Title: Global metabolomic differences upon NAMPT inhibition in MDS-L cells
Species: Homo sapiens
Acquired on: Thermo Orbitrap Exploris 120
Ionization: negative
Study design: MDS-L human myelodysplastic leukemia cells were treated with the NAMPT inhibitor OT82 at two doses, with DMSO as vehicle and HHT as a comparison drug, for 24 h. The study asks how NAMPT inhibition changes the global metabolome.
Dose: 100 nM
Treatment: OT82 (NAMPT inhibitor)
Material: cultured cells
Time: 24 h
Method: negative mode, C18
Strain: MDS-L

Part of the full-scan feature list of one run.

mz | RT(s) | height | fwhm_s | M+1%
457.236 | 117 | 6.9e4 | 2 | -
277.181 | 117 | 6.2e4 | 2 | -
602.346 | 117 | 6.1e4 | 2 | -
138.020 | 118 | 1.8e5 | 4 | -
87.045 | 118 | 9.4e4 | 9 | -
417.250 | 118 | 4.5e4 | 4 | -
407.187 | 118 | 2.8e5 | 3 | -
366.222 | 118 | 2.7e5 | 4 | -
383.143 | 118 | 2.0e5 | 2 | -
169.834 | 118 | 9.4e4 | 4 | -
480.310 | 118 | 8.9e4 | 3 | -
394.175 | 118 | 8.8e4 | 2 | -
410.162 | 118 | 8.8e4 | 2 | -
385.140 | 118 | 7.8e4 | 2 | -
253.075 | 118 | 5.9e4 | 2 | -
361.166 | 118 | 5.8e4 | 1 | -
208.105 | 118 | 5.3e4 | 2 | -
118.016 | 118 | 4.3e4 | 2 | -
441.253 | 118 | 3.8e5 | 2 | 21
421.227 | 118 | 3.3e5 | 1 | -
323.190 | 118 | 2.5e5 | 1 | -
150.002 | 118 | 1.8e5 | 3 | -
509.288 | 118 | 7.6e4 | 2 | -
238.102 | 118 | 7.4e4 | 8 | -
369.156 | 118 | 6.7e4 | 12 | -
475.175 | 118 | 6.5e4 | 2 | -
471.224 | 118 | 5.7e4 | 5 | -
301.202 | 118 | 5.5e4 | 2 | -
273.171 | 118 | 5.3e4 | 5 | -
241.181 | 118 | 4.2e4 | 2 | -
749.573 | 118 | 3.1e4 | 3 | -
211.095 | 118 | 3.4e5 | 2 | -
305.215 | 118 | 2.9e5 | 2 | -
136.863 | 118 | 1.7e5 | 4 | -
155.108 | 118 | 1.2e5 | 3 | -
478.294 | 118 | 9.1e4 | 2 | -
369.192 | 118 | 6.2e4 | 18 | -
239.095 | 118 | 5.7e4 | 3 | -
499.126 | 118 | 5.5e4 | 5 | -
411.234 | 118 | 5.4e4 | 5 | -
305.023 | 118 | 5.0e4 | 3 | -
415.197 | 119 | 1.6e5 | 8 | -
473.403 | 119 | 1.3e5 | 2 | -
588.242 | 119 | 1.2e5 | 2 | 71
529.305 | 119 | 9.8e4 | 2 | -
399.202 | 119 | 9.5e4 | 8 | -
355.176 | 119 | 8.8e4 | 12 | -
413.218 | 119 | 7.2e4 | 13 | -
573.329 | 119 | 7.2e4 | 2 | -
461.239 | 119 | 6.5e4 | 9 | -
319.177 | 119 | 4.8e4 | 6 | -
135.895 | 119 | 4.6e4 | 3 | -
191.108 | 119 | 4.5e4 | 2 | -
142.020 | 119 | 2.5e5 | 23 | -
497.129 | 119 | 1.1e5 | 9 | -
311.150 | 119 | 8.3e4 | 2 | -
463.291 | 119 | 8.3e4 | 3 | -
281.139 | 119 | 7.9e4 | 9 | -
580.362 | 119 | 7.6e4 | 4 | -
177.077 | 119 | 6.5e4 | 1 | -
843.586 | 119 | 5.2e4 | 3 | -
312.823 | 119 | 4.2e4 | 3 | -
459.260 | 119 | 4.1e4 | 2 | -
423.145 | 119 | 3.6e4 | 2 | -
599.320 | 119 | 2.8e5 | 2 | 27
415.234 | 119 | 1.1e5 | 12 | -
371.084 | 119 | 5.5e4 | 12 | -
217.108 | 119 | 4.4e4 | 3 | -
421.203 | 120 | 1.4e5 | 2 | -
397.158 | 120 | 1.2e5 | 2 | -
653.302 | 120 | 1.2e5 | 2 | -
411.242 | 120 | 7.3e4 | 2 | -
308.198 | 120 | 5.2e4 | 2 | -
231.124 | 120 | 5.2e4 | 2 | -
174.887 | 120 | 4.9e4 | 5 | -
291.160 | 120 | 8.3e4 | 4 | -
389.237 | 120 | 7.1e4 | 13 | -
345.228 | 120 | 4.2e4 | 5 | -
387.239 | 120 | 7.7e4 | 4 | -
409.236 | 120 | 5.3e4 | 1 | -
405.213 | 120 | 5.0e4 | 4 | -
173.082 | 120 | 4.4e4 | 3 | -
501.111 | 120 | 3.4e4 | 2 | -
463.265 | 120 | 1.3e5 | 6 | 48
674.279 | 120 | 1.0e5 | 2 | -
669.297 | 120 | 9.3e4 | 1 | -
435.252 | 120 | 7.9e4 | 2 | -
199.134 | 120 | 6.4e4 | 3 | -
333.156 | 120 | 4.7e4 | 3 | -
545.263 | 120 | 4.4e4 | 2 | -
237.150 | 120 | 4.3e4 | 2 | -
142.975 | 120 | 4.0e4 | 2 | -
357.192 | 121 | 1.2e5 | 13 | -
524.299 | 121 | 1.1e5 | 2 | -
482.756 | 121 | 9.1e4 | 8 | 51
227.794 | 121 | 7.8e4 | 9 | -
185.155 | 121 | 4.7e4 | 2 | -
441.213 | 121 | 4.3e4 | 9 | -
208.105 | 121 | 4.2e4 | 2 | -
152.035 | 121 | 1.4e5 | 3 | -
353.215 | 121 | 1.3e5 | 4 | -
193.062 | 121 | 6.6e4 | 2 | -
251.060 | 121 | 6.2e4 | 2 | -
443.229 | 121 | 5.7e4 | 8 | -
167.071 | 121 | 4.4e4 | 2 | -
295.155 | 121 | 4.4e4 | 1 | -
425.258 | 121 | 2.4e5 | 2 | 22
214.833 | 121 | 2.4e5 | 8 | -
321.211 | 121 | 2.4e5 | 2 | -
116.934 | 121 | 9.2e4 | 10 | -
175.076 | 121 | 8.8e4 | 4 | -
105.955 | 121 | 7.5e4 | 13 | -
429.249 | 121 | 6.4e4 | 2 | -
411.202 | 121 | 5.3e4 | 4 | -
397.254 | 121 | 4.9e4 | 2 | -
195.103 | 121 | 4.2e4 | 5 | -
129.019 | 121 | 4.1e4 | 3 | -
225.796 | 121 | 3.1e5 | 8 | -
748.569 | 121 | 1.5e5 | 10 | -
351.221 | 121 | 1.1e5 | 1 | -
216.830 | 121 | 9.0e4 | 11 | -
457.245 | 121 | 8.3e4 | 9 | -
305.082 | 121 | 7.9e4 | 2 | -
774.528 | 121 | 6.5e4 | 7 | -
503.108 | 121 | 5.9e4 | 6 | -
251.114 | 121 | 5.7e4 | 7 | -
136.967 | 121 | 5.7e4 | 5 | -
399.239 | 121 | 5.5e4 | 7 | -
427.234 | 121 | 3.8e4 | 2 | -
602.346 | 121 | 3.8e4 | 1 | -
513.310 | 122 | 7.8e4 | 1 | -
778.560 | 122 | 6.9e4 | 11 | -
236.879 | 122 | 1.0e5 | 7 | -
191.071 | 122 | 7.3e4 | 4 | -
208.062 | 122 | 2.8e5 | 2 | -
490.281 | 122 | 1.2e5 | 2 | -
238.877 | 122 | 9.3e4 | 9 | -
182.955 | 122 | 8.5e4 | 11 | -
345.192 | 122 | 8.2e4 | 12 | -
395.247 | 122 | 8.1e4 | 2 | -
160.038 | 122 | 6.2e4 | 79 | -
289.166 | 122 | 5.5e4 | 7 | -
747.566 | 122 | 3.1e5 | 14 | -
212.835 | 122 | 2.5e5 | 8 | -
792.576 | 122 | 2.3e5 | 12 | -
180.957 | 122 | 1.7e5 | 11 | -
763.588 | 122 | 1.5e5 | 14 | -
136.863 | 122 | 1.4e5 | 1 | -
297.047 | 122 | 1.3e5 | 3 | -
759.566 | 122 | 8.6e4 | 9 | -
464.374 | 122 | 8.0e4 | 11 | -
265.093 | 122 | 5.6e4 | 2 | -
253.145 | 122 | 5.3e4 | 5 | -
203.869 | 122 | 4.3e4 | 3 | -
433.152 | 122 | 3.9e4 | 3 | -
329.233 | 123 | 2.7e5 | 2 | -
245.845 | 123 | 1.5e5 | 8 | -
177.056 | 123 | 1.0e5 | 3 | -
122.025 | 123 | 7.9e4 | 2 | -
641.091 | 123 | 7.5e4 | 17 | -
762.528 | 123 | 7.2e4 | 10 | -
297.207 | 123 | 4.2e4 | 2 | -
489.278 | 123 | 3.8e5 | 2 | -
229.181 | 123 | 3.2e5 | 2 | 14
247.843 | 123 | 1.8e5 | 6 | -
734.554 | 123 | 5.3e4 | 5 | -
136.967 | 123 | 4.9e4 | 3 | -
435.224 | 123 | 4.7e4 | 5 | -
405.213 | 123 | 4.4e4 | 3 | -
135.045 | 123 | 4.0e4 | 2 | -
449.249 | 123 | 3.3e5 | 3 | 47
149.945 | 123 | 1.9e5 | 11 | -
478.294 | 123 | 1.2e5 | 3 | -
837.548 | 123 | 9.8e4 | 14 | -
329.197 | 123 | 8.8e4 | 5 | -
573.365 | 123 | 6.2e4 | 2 | -
271.155 | 123 | 5.1e4 | 4 | -
808.513 | 123 | 4.7e4 | 5 | -
158.910 | 123 | 4.6e4 | 3 | -
215.051 | 124 | 1.8e5 | 3 | -
136.863 | 124 | 1.7e5 | 2 | -
325.166 | 124 | 8.2e4 | 7 | -
213.113 | 124 | 5.3e4 | 2 | -
269.889 | 124 | 5.2e4 | 5 | -
305.176 | 124 | 3.5e5 | 2 | 20
293.175 | 124 | 3.4e5 | 2 | 17
816.576 | 124 | 1.9e5 | 13 | 63
482.254 | 124 | 1.8e5 | 4 | -
838.561 | 124 | 1.6e5 | 10 | -
103.957 | 124 | 1.5e5 | 11 | -
733.550 | 124 | 1.2e5 | 12 | -
365.088 | 124 | 8.7e4 | 4 | -
871.691 | 124 | 7.8e4 | 10 | -
219.103 | 124 | 7.7e4 | 3 | -
419.229 | 124 | 6.2e4 | 13 | -
229.108 | 124 | 5.5e4 | 2 | -
148.907 | 124 | 5.3e4 | 7 | -
165.092 | 124 | 5.1e4 | 1 | -
357.155 | 124 | 4.9e4 | 2 | -
283.155 | 124 | 4.4e4 | 1 | -
840.576 | 124 | 2.5e5 | 11 | 55
810.529 | 124 | 2.2e5 | 11 | 43
812.545 | 124 | 1.9e5 | 7 | -
836.545 | 124 | 1.6e5 | 10 | -
786.529 | 124 | 1.5e5 | 12 | 46
737.537 | 124 | 1.5e5 | 12 | 55
819.595 | 124 | 1.4e5 | 11 | -
156.912 | 124 | 1.2e5 | 9 | -
408.269 | 124 | 1.2e5 | 4 | -
332.174 | 124 | 1.1e5 | 5 | -
205.087 | 124 | 8.4e4 | 6 | -
327.218 | 124 | 8.4e4 | 14 | -
802.560 | 124 | 7.6e4 | 8 | -
765.527 | 124 | 7.2e4 | 5 | -
285.171 | 124 | 6.9e4 | 6 | -
403.270 | 124 | 6.6e4 | 2 | -
649.552 | 124 | 6.4e4 | 13 | -
299.186 | 124 | 6.3e4 | 6 | -
249.841 | 124 | 6.0e4 | 5 | -
301.202 | 124 | 5.3e4 | 6 | -
117.056 | 124 | 5.1e4 | 2 | -
355.212 | 124 | 4.3e4 | 3 | -
422.328 | 124 | 2.9e5 | 7 | -
760.513 | 124 | 2.8e5 | 14 | -
357.123 | 124 | 2.8e5 | 13 | -
166.051 | 124 | 1.6e5 | 4 | -
462.257 | 124 | 1.6e5 | 2 | 67
868.607 | 124 | 9.4e4 | 11 | -
469.168 | 124 | 8.4e4 | 1 | -
185.155 | 124 | 7.4e4 | 4 | -
179.071 | 124 | 6.9e4 | 1 | -
865.578 | 124 | 6.7e4 | 4 | -
372.139 | 124 | 6.3e4 | 5 | -
383.208 | 124 | 6.0e4 | 5 | -
122.025 | 124 | 4.6e4 | 1 | -
435.233 | 124 | 4.6e4 | 2 | -
189.092 | 125 | 1.6e5 | 4 | -
271.191 | 125 | 1.2e5 | 3 | -
357.228 | 125 | 1.0e5 | 6 | -
237.150 | 125 | 9.9e4 | 3 | -
459.139 | 125 | 8.1e4 | 1 | -
826.560 | 125 | 7.9e4 | 9 | -
732.482 | 125 | 7.0e4 | 6 | -
251.165 | 125 | 5.7e4 | 6 | -
118.016 | 125 | 5.2e4 | 5 | -
86.025 | 125 | 5.1e4 | 4 | -
315.218 | 125 | 4.7e4 | 2 | -
414.296 | 125 | 4.7e4 | 4 | -
420.152 | 125 | 2.1e5 | 8 | -
193.087 | 125 | 1.7e5 | 2 | -
387.286 | 125 | 1.0e5 | 2 | -
337.239 | 125 | 9.0e4 | 1 | -
332.675 | 125 | 5.5e4 | 2 | -
413.302 | 125 | 5.0e4 | 4 | -
71.014 | 125 | 4.8e4 | 5 | -
749.572 | 125 | 4.2e4 | 4 | -
835.533 | 125 | 1.4e5 | 13 | -
793.579 | 125 | 1.2e5 | 13 | -
757.915 | 125 | 4.4e4 | 2 | -
311.117 | 125 | 2.6e5 | 13 | -
229.145 | 125 | 2.4e5 | 2 | -
866.592 | 125 | 1.2e5 | 13 | -
197.118 | 125 | 9.4e4 | 2 | -
423.331 | 125 | 9.2e4 | 5 | -
751.547 | 125 | 8.6e4 | 17 | -
99.009 | 125 | 6.9e4 | 3 | -
339.182 | 125 | 6.5e4 | 7 | -
281.176 | 125 | 5.5e4 | 5 | -
688.492 | 125 | 5.4e4 | 3 | -
385.171 | 125 | 4.8e4 | 2 | -
253.217 | 125 | 4.4e4 | 2 | -
818.592 | 126 | 2.6e5 | 14 | -
283.192 | 126 | 2.2e5 | 3 | -
478.390 | 126 | 1.9e5 | 11 | 33
412.299 | 126 | 1.5e5 | 9 | -
177.092 | 126 | 1.4e5 | 4 | -
347.094 | 126 | 1.0e5 | 14 | -
287.223 | 126 | 9.8e4 | 6 | -
445.186 | 126 | 9.4e4 | 1 | -
427.318 | 126 | 9.1e4 | 9 | -
136.991 | 126 | 8.2e4 | 2 | -
146.035 | 126 | 8.1e4 | 5 | -
346.177 | 126 | 7.2e4 | 1 | -
385.223 | 126 | 6.7e4 | 5 | -
241.145 | 126 | 6.0e4 | 6 | -
501.271 | 126 | 5.9e4 | 3 | -
492.346 | 126 | 4.3e4 | 1 | -
377.201 | 126 | 1.4e5 | 1 | -
428.311 | 126 | 9.0e4 | 8 | -
395.239 | 126 | 5.6e4 | 2 | -
373.135 | 126 | 5.2e4 | 3 | -
212.075 | 126 | 1.2e5 | 2 | -
412.170 | 126 | 9.8e4 | 6 | -
259.137 | 126 | 8.9e4 | 1 | -
402.270 | 126 | 7.7e4 | 11 | -
129.019 | 126 | 5.1e4 | 3 | -
303.181 | 126 | 4.5e4 | 3 | -
723.517 | 127 | 2.8e5 | 18 | -
834.529 | 127 | 2.1e5 | 11 | -
136.863 | 127 | 1.6e5 | 5 | -
421.263 | 127 | 9.7e4 | 9 | -
369.051 | 127 | 8.7e4 | 2 | -
180.067 | 127 | 8.5e4 | 3 | -
804.575 | 127 | 7.6e4 | 7 | -
128.960 | 127 | 6.6e4 | 4 | -
349.091 | 127 | 5.7e4 | 11 | -
383.244 | 127 | 4.2e4 | 1 | -
191.108 | 127 | 2.9e5 | 2 | -
339.236 | 127 | 1.6e5 | 12 | -
227.202 | 127 | 1.1e5 | 14 | -
187.061 | 127 | 6.5e4 | 3 | -
373.223 | 127 | 5.1e4 | 4 | -
385.260 | 127 | 3.9e4 | 3 | -
392.292 | 127 | 3.7e4 | 3 | -
263.060 | 127 | 3.9e5 | 2 | -
287.186 | 127 | 2.0e5 | 2 | -
195.139 | 127 | 1.8e5 | 1 | -
315.197 | 127 | 1.2e5 | 1 | -
251.060 | 127 | 1.1e5 | 3 | -
379.244 | 127 | 5.6e4 | 2 | -
295.086 | 127 | 5.5e4 | 4 | -
333.207 | 127 | 2.1e5 | 2 | -
408.269 | 127 | 1.6e5 | 3 | -
429.289 | 127 | 5.9e4 | 2 | -
215.165 | 127 | 4.3e4 | 2 | -
203.108 | 128 | 1.9e5 | 4 | -
66.010 | 128 | 8.1e4 | 5 | -
826.560 | 128 | 6.5e4 | 4 | -
122.025 | 128 | 6.3e4 | 2 | -
223.134 | 128 | 2.3e5 | 1 | -
433.344 | 128 | 1.2e5 | 3 | -
436.283 | 128 | 1.2e5 | 4 | -
240.131 | 128 | 9.2e4 | 4 | -
864.573 | 128 | 8.6e4 | 14 | -
253.145 | 128 | 7.3e4 | 2 | -
361.187 | 128 | 6.0e4 | 2 | -
355.107 | 128 | 5.0e4 | 2 | -
269.249 | 128 | 4.0e4 | 2 | -
227.165 | 128 | 3.9e5 | 2 | -
426.315 | 128 | 2.4e5 | 12 | -
341.233 | 128 | 1.4e5 | 3 | -
742.539 | 128 | 1.4e5 | 5 | -
405.268 | 128 | 1.0e5 | 12 | -
359.262 | 128 | 9.6e4 | 15 | -
844.607 | 128 | 8.2e4 | 9 | -
483.261 | 128 | 7.0e4 | 2 | -
418.271 | 128 | 6.6e4 | 2 | -
738.508 | 128 | 6.0e4 | 7 | -
468.234 | 128 | 5.8e4 | 4 | -
173.082 | 128 | 5.7e4 | 4 | -
229.108 | 128 | 5.4e4 | 3 | -
221.082 | 128 | 5.1e4 | 4 | -
495.318 | 128 | 4.8e4 | 3 | -
414.296 | 128 | 4.5e4 | 2 | -
404.267 | 128 | 3.6e4 | 2 | -
249.150 | 128 | 1.9e5 | 1 | -
503.163 | 128 | 1.5e5 | 6 | -
297.207 | 128 | 8.4e4 | 6 | -
404.328 | 128 | 5.9e4 | 2 | -
732.483 | 128 | 4.7e4 | 2 | -
313.202 | 128 | 3.7e4 | 2 | -
489.213 | 129 | 2.0e5 | 2 | -
219.103 | 129 | 1.6e5 | 2 | -
325.079 | 129 | 9.6e4 | 2 | -
497.168 | 129 | 9.0e4 | 10 | -
308.198 | 129 | 7.3e4 | 7 | -
368.164 | 129 | 7.2e4 | 2 | -
257.140 | 129 | 6.0e4 | 3 | -
118.016 | 129 | 5.0e4 | 2 | -
377.299 | 129 | 3.1e5 | 10 | -
423.153 | 129 | 2.5e5 | 2 | -
371.244 | 129 | 2.1e5 | 2 | -
417.268 | 129 | 2.0e5 | 13 | -
565.396 | 129 | 1.5e5 | 2 | -
813.547 | 129 | 7.0e4 | 4 | -
406.307 | 129 | 5.5e4 | 5 | -
285.207 | 129 | 3.5e5 | 2 | -
447.170 | 129 | 2.2e5 | 2 | -
225.111 | 129 | 2.0e5 | 2 | -
147.959 | 129 | 2.0e5 | 70 | -
381.195 | 129 | 1.5e5 | 6 | -
545.264 | 129 | 1.3e5 | 4 | -
814.560 | 129 | 1.1e5 | 11 | -
428.184 | 129 | 8.7e4 | 1 | -
97.066 | 129 | 8.7e4 | 3 | -
714.508 | 129 | 7.4e4 | 8 | -
523.294 | 129 | 7.0e4 | 2 | -
213.077 | 129 | 6.4e4 | 7 | -
145.051 | 129 | 5.2e4 | 3 | -
748.529 | 130 | 3.9e5 | 11 | -
357.247 | 130 | 3.6e5 | 12 | -
766.540 | 130 | 2.4e5 | 11 | -
509.261 | 130 | 2.4e5 | 9 | -
479.118 | 130 | 2.3e5 | 4 | 38
887.565 | 130 | 2.3e5 | 7 | 56
746.513 | 130 | 2.1e5 | 7 | 42
611.384 | 130 | 1.9e5 | 9 | -
506.137 | 130 | 1.9e5 | 1 | -
750.545 | 130 | 1.8e5 | 6 | -
451.291 | 130 | 1.7e5 | 7 | -
